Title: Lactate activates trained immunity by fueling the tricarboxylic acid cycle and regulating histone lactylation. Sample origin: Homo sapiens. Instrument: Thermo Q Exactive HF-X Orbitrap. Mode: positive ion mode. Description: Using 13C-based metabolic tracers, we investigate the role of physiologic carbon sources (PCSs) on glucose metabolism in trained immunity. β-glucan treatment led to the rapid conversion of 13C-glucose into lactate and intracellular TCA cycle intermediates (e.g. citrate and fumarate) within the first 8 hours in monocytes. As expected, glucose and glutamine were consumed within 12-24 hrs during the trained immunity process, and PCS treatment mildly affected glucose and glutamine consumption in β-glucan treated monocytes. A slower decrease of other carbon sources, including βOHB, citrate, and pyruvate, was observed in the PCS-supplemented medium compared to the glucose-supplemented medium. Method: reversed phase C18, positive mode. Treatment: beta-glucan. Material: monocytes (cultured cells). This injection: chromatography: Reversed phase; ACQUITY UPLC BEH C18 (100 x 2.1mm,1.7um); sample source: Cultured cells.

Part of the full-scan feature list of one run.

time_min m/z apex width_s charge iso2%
4.78 330.6996 1.7e4 3 - -
4.78 242.1500 1.6e4 3 - -
4.79 217.1072 8.1e4 5 1 -
4.79 242.1539 7.9e4 4 1 -
4.79 152.1071 3.7e4 5 - -
4.79 233.1860 3.3e4 5 - -
4.79 269.1494 1.6e4 6 - -
4.80 210.1102 1.4e5 5 1 -
4.80 188.1283 1.1e5 5 1 -
4.80 358.7002 8.0e4 4 2 -
4.82 308.0908 1.3e5 4 1 -
4.82 253.6704 6.5e4 4 2 -
4.82 316.2115 5.1e4 4 - -
4.82 208.0606 4.6e4 4 - -
4.82 329.2472 1.7e4 250 - -
4.83 152.0708 2.1e5 5 1 -
4.83 197.1174 7.2e4 4 1 -
4.83 174.1126 3.9e4 5 - -
4.83 330.2385 2.1e4 5 - -
4.83 199.1807 1.8e4 9 - -
4.84 291.1450 1.4e5 8 1 -
4.84 155.1068 1.2e5 6 1 -
4.84 246.0794 1.0e5 4 - -
4.84 226.1414 7.9e4 6 1 -
4.84 248.1493 5.8e4 4 - -
4.84 217.1911 4.7e4 6 1 -
4.84 186.1490 3.7e4 7 - -
4.84 275.1000 3.5e4 4 - -
4.84 173.1173 2.6e4 6 - -
4.84 165.0911 2.4e4 35 - -
4.84 249.2173 1.8e4 6 - -
4.86 374.7028 2.2e5 5 2 -
4.86 279.1702 1.3e5 4 1 -
4.86 236.1676 1.1e5 14 - -
4.86 151.0755 8.1e4 9 1 22
4.86 169.0861 4.1e4 5 - -
4.86 386.2338 2.8e4 4 - -
4.86 182.0813 2.7e4 41 - -
4.88 206.0813 2.0e5 4 1 -
4.88 374.1919 3.3e4 4 - -
4.88 188.0708 2.2e4 4 - -
4.88 228.0631 1.6e4 3 - -
4.89 211.1443 6.4e4 4 - -
4.90 235.1078 3.5e4 6 - -
4.90 286.2124 3.5e4 4 2 -
4.91 394.1793 7.1e4 3 1 -
4.91 283.1652 3.4e4 3 - -
4.91 159.9693 2.1e4 15 - -
4.91 231.1228 1.7e4 4 - -
4.92 396.2468 2.0e5 5 3 -
4.92 285.0980 3.2e4 32 - -
4.92 315.1085 2.9e4 38 - -
4.92 359.2286 2.6e4 3 - -
4.92 361.1391 3.7e4 4 - -
4.92 363.5486 2.2e4 3 - -
4.92 159.0654 1.7e4 6 - -
4.92 181.0496 1.6e4 5 - -
4.95 323.1712 3.4e4 12 - -
4.95 374.2285 2.2e4 4 - -
4.97 342.2385 9.9e4 4 1 -
4.97 208.0970 8.4e4 4 - -
4.97 167.1068 4.6e4 13 - -
4.97 329.1217 2.7e4 4 - -
4.97 162.0915 2.1e4 3 - -
4.97 352.1651 2.0e4 4 - -
4.97 324.1791 1.9e4 4 - -
4.98 284.0562 1.4e5 4 1 -
4.98 198.0763 4.3e4 5 - -
4.98 216.0690 2.9e4 4 - -
4.98 196.0969 2.5e4 7 - -
4.98 171.1130 2.2e4 5 - -
4.98 169.1222 1.7e4 34 - -
5.01 359.1348 2.3e4 4 - -
5.01 183.0653 1.8e4 12 - -
5.01 182.1906 1.6e4 4 - -
5.02 225.1598 2.5e4 4 - -
5.02 314.1418 1.8e4 5 - -
5.02 296.0698 1.8e4 3 - -
5.02 205.0860 1.6e4 69 - -
5.03 209.0922 2.0e4 5 - -
5.03 313.1544 1.8e4 4 - -
5.06 168.1020 1.4e5 4 - -
5.06 214.1075 1.4e5 4 1 -
5.06 174.1126 4.0e4 4 - -
5.06 208.0970 3.9e4 4 - -
5.06 358.1969 1.8e4 4 - -
5.06 173.0810 1.7e4 4 - -
5.07 316.2228 7.2e4 4 1 -
5.07 259.1076 7.1e4 3 1 -
5.07 229.1270 5.1e4 3 - -
5.07 335.1711 2.4e4 5 - -
5.08 212.1646 3.2e4 5 - -
5.08 197.0786 2.8e4 4 - -
5.08 155.0704 2.7e4 12 - -
5.09 294.1699 3.9e4 4 - -
5.09 274.1367 2.6e4 3 - -
5.09 157.0861 2.0e4 10 - -
5.10 197.1174 9.4e4 4 1 -
5.10 316.8671 6.4e4 4 3 -
5.10 267.1338 2.7e4 5 - -
5.12 360.2126 8.1e4 4 1 -
5.12 261.1267 6.5e4 9 1 -
5.12 168.0656 2.3e4 13 - -
5.12 376.1374 2.1e4 5 - -
5.16 158.1177 2.4e5 4 1 -
5.16 226.1050 9.0e4 3 - -
5.16 335.8742 2.1e4 4 3 -
5.16 304.0475 1.9e4 3 - -
5.16 214.1802 1.6e4 5 - -
5.16 159.9692 1.6e4 6 - -
5.16 380.1384 1.6e4 5 - -
5.18 230.1751 1.4e5 3 1 -
5.18 277.1181 6.0e4 3 1 -
5.18 183.1017 2.4e4 12 - -
5.18 342.2020 6.8e4 5 1 14
5.18 201.1058 5.2e4 4 - -
5.18 247.1440 1.7e4 3 - -
5.19 376.1898 7.5e4 4 1 -
5.20 399.2598 3.4e4 4 - -
5.20 245.1284 2.6e4 4 - -
5.21 360.2126 7.7e4 4 1 -
5.21 281.9118 2.0e4 220 - -
5.22 372.2364 2.9e4 4 - -
5.23 207.1017 3.5e4 6 - -
5.23 182.1177 3.0e4 4 - -
5.23 253.1182 2.4e4 4 - -
5.23 214.1439 2.1e4 6 - -
5.23 272.1855 2.0e4 4 - -
5.25 176.0708 1.1e5 4 1 -
5.25 285.1807 2.0e4 4 - -
5.26 193.0838 3.5e4 4 - -
5.26 195.1130 3.1e4 4 - -
5.26 220.0969 2.2e4 4 - -
5.26 183.0994 2.0e4 4 - -
5.26 230.0846 1.6e4 5 - -
5.27 192.1021 7.4e4 4 - -
5.27 260.0892 3.8e4 4 - -
5.28 159.9693 1.9e4 6 - -
5.29 387.1784 5.6e4 4 2 -
5.29 174.0915 2.5e4 7 - -
5.29 350.2071 2.2e4 6 - -
5.29 252.1264 1.8e4 4 - -
5.29 254.0236 1.6e4 3 - -
5.30 160.0758 3.2e4 9 - -
5.30 374.2283 2.0e4 4 - -
5.31 271.1651 4.3e4 5 - -
5.31 203.1181 2.1e4 4 - -
5.31 245.1574 1.9e4 3 - -
5.31 199.1522 1.8e4 3 - -
5.32 196.1334 4.0e4 4 - -
5.32 344.2541 2.8e4 4 - -
5.33 242.1387 4.7e4 4 1 -
5.33 359.2173 4.4e4 8 1 -
5.33 270.9615 3.6e4 3 - -
5.33 268.9644 3.3e4 3 - -
5.33 169.0496 3.1e4 3 - -
5.33 289.1294 2.7e4 10 - -
5.34 307.1398 6.4e4 10 1 -
5.34 207.0653 2.4e4 4 - -
5.34 212.0919 2.4e4 4 - -
5.34 304.6959 2.3e4 4 - -
5.34 296.1824 2.0e4 3 - -
5.34 153.0408 1.8e4 18 - -
5.34 183.0653 1.7e4 58 - -
5.35 163.1330 5.0e4 4 - -
5.35 173.0711 3.3e4 4 - -
5.35 185.1168 1.7e4 31 - -
5.35 373.2442 1.7e4 3 - -
5.35 195.1129 2.2e4 5 - -
5.36 207.1017 3.1e4 14 - -
5.37 285.1806 3.6e4 4 1 -
5.39 308.0908 5.7e4 5 - -
5.39 355.2201 1.8e4 3 - -
5.40 292.1483 2.0e4 19 - -
5.41 193.0974 1.3e5 4 1 -
5.41 310.6639 3.2e4 5 2 -
5.41 227.1278 1.6e4 5 - -
5.42 271.1651 2.9e4 5 - -
5.42 183.1017 2.9e4 5 - -
5.42 181.0860 2.0e4 18 - -
5.42 199.1443 1.8e4 6 - -
5.42 240.0079 1.8e4 3 - -
5.43 215.1391 4.8e4 5 - -
5.43 197.1286 2.5e4 6 - -
5.43 215.0704 2.2e4 4 - -
5.44 154.1228 2.7e4 7 - -
5.44 238.1550 2.4e4 4 - -
5.45 245.0471 6.3e4 4 - -
5.45 270.1811 5.8e4 4 1 -
5.45 229.0748 3.0e4 3 - -
5.46 262.0497 5.0e4 3 - -
5.46 380.9789 3.9e4 6 - -
5.46 151.1307 3.4e4 4 - -
5.46 276.0653 3.4e4 4 - -
5.46 247.0474 3.3e4 4 - -
5.46 247.0852 2.8e4 3 - -
5.46 230.1176 2.2e4 5 - -
5.46 394.7548 1.7e4 4 - -
5.46 244.0392 1.6e4 3 - -
5.47 380.7281 5.3e4 5 2 -
